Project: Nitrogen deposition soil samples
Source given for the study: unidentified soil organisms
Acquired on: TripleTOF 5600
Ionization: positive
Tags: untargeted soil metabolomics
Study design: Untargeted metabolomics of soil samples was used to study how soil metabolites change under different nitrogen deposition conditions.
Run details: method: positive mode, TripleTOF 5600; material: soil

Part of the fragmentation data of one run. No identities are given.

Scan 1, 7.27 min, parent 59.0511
strong (>30%): 43.020
medium (5-30%): 53.005 42.012
weak (<5%): 42.893 42.016 41.039

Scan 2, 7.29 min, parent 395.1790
strong (>30%): 395.179 100.113
medium (5-30%): 83.084 296.256 349.178
weak (<5%): 95.085 67.056 81.068

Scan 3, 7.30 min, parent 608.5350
strong (>30%): 296.259
medium (5-30%): 279.231 233.228 261.221
weak (<5%): 451.317 169.122 135.115 330.329 469.322 295.333

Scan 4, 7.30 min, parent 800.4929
strong (>30%): 800.495 772.484 782.496
medium (5-30%): 306.109 475.251 296.269 754.476 765.472 747.470 318.239 683.418 330.333 764.462 405.175

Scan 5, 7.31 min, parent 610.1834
strong (>30%): 296.257 355.072
medium (5-30%): 610.175 266.999 298.270 279.222 233.228 280.257 221.084 281.050 296.277 280.272 297.258 355.050

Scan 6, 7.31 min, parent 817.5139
strong (>30%): 800.486
medium (5-30%): 570.337 782.499 662.399 800.528 772.489 306.109
weak (<5%): 475.263

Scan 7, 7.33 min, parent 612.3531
strong (>30%): 318.240 612.354 320.251
medium (5-30%): 163.077 298.285 107.047 133.066 147.075 313.234 281.243 268.998 298.270 282.276 147.086

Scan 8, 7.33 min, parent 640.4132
strong (>30%): 640.408 196.132 214.143
medium (5-30%): 378.170 331.343 186.142 622.474
weak (<5%): 280.258

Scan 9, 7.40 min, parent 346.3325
strong (>30%): 298.307 88.076
medium (5-30%): 176.104 56.051 117.068 74.062
weak (<5%): 43.059 81.072 57.072

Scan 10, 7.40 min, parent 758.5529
strong (>30%): 699.472 721.461
medium (5-30%): 699.507 721.436 671.502 586.415 693.476 600.406 541.381 340.251 308.289
weak (<5%): 758.559 693.489 233.165

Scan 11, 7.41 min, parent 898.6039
strong (>30%): 898.602
medium (5-30%): 881.605 745.520 723.612 722.462 601.248 89.061
weak (<5%): 723.493

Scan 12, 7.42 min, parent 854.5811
strong (>30%): 854.588 293.135
medium (5-30%): 837.548 89.062 291.225
weak (<5%): 235.137 223.169

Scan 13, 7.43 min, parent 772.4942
strong (>30%): 772.495 754.491
medium (5-30%): 382.310 641.414 283.235 429.250
weak (<5%): 560.346 673.427 320.250 227.176 542.333 278.124

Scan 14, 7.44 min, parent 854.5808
strong (>30%): 854.572
medium (5-30%): 837.555 89.062
weak (<5%): 133.084 133.106

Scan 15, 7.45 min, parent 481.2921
strong (>30%): 481.298 463.275
medium (5-30%): 202.107

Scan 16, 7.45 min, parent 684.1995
strong (>30%): 341.012 649.441 684.198 429.097 280.268 221.084
medium (5-30%): 429.079 667.513 649.407 73.050 355.075 437.337 435.254 341.034

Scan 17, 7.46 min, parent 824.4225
strong (>30%): 483.189 321.113 424.177 585.284 553.209 133.094 163.076
medium (5-30%): 297.110 199.073 419.124 85.067 296.267 687.310 585.250

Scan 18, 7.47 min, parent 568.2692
strong (>30%): 80.051 105.071
medium (5-30%): 249.102 489.220 324.289 489.242 219.133 184.068 293.096 288.206
weak (<5%): 111.045 369.161 119.049

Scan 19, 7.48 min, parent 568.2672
strong (>30%): 80.051 105.069
medium (5-30%): 119.051 568.271 195.036 95.054
weak (<5%): 121.064 369.170 131.086

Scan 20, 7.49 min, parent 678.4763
strong (>30%): 678.473
medium (5-30%): 661.436 247.204 89.059 133.086 325.227 661.456 291.237
weak (<5%): 395.307 165.093 291.227 177.114 131.073 121.067

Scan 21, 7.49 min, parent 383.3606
strong (>30%): 319.212 80.050 307.272 60.083
medium (5-30%): 324.305 135.119 69.072 79.057

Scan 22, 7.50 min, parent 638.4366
strong (>30%): 308.296 291.270 280.264 324.286 307.270
medium (5-30%): 273.263 281.258 123.118
weak (<5%): 81.072

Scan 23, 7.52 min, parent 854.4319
strong (>30%): 351.124 453.190
medium (5-30%): 319.097 323.123 421.170 735.310 557.240 717.334 615.231 615.248 735.358 735.339 353.145
weak (<5%): 801.527

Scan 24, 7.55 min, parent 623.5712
strong (>30%): 308.292 298.276 280.264
medium (5-30%): 263.241 291.269 245.226 281.249 273.263 324.290 172.134 83.087 109.102 481.322
weak (<5%): 155.141

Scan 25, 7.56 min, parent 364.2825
strong (>30%): 248.164 262.179
medium (5-30%): 187.125 187.142 186.123
weak (<5%): 60.088

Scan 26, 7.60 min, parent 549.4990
strong (>30%): 280.263 263.241 235.156 252.183 298.270 281.247
medium (5-30%): 298.283 172.132 245.229 133.087 189.160 207.169 156.140 151.095

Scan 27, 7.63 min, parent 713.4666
strong (>30%): 324.289 600.415 416.364 308.294 555.392 227.174 237.114 541.358 374.250 685.508 390.209 309.301 408.308 261.157

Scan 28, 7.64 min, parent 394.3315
strong (>30%): 394.326 330.263 376.272
medium (5-30%): 227.202 358.270 328.260 117.035 377.255 335.166 359.287 69.047
weak (<5%): 362.189 353.155 353.177

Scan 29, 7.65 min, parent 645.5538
strong (>30%): 348.287 320.254
medium (5-30%): 346.283 349.290 347.269 610.395
weak (<5%): 346.264 319.220 272.265 347.239

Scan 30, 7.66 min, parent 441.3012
strong (>30%): 167.069 441.298 423.296 113.023
medium (5-30%): 382.299 209.116 300.269 423.340 331.237 177.121 107.086 291.240
weak (<5%): 219.171 189.165
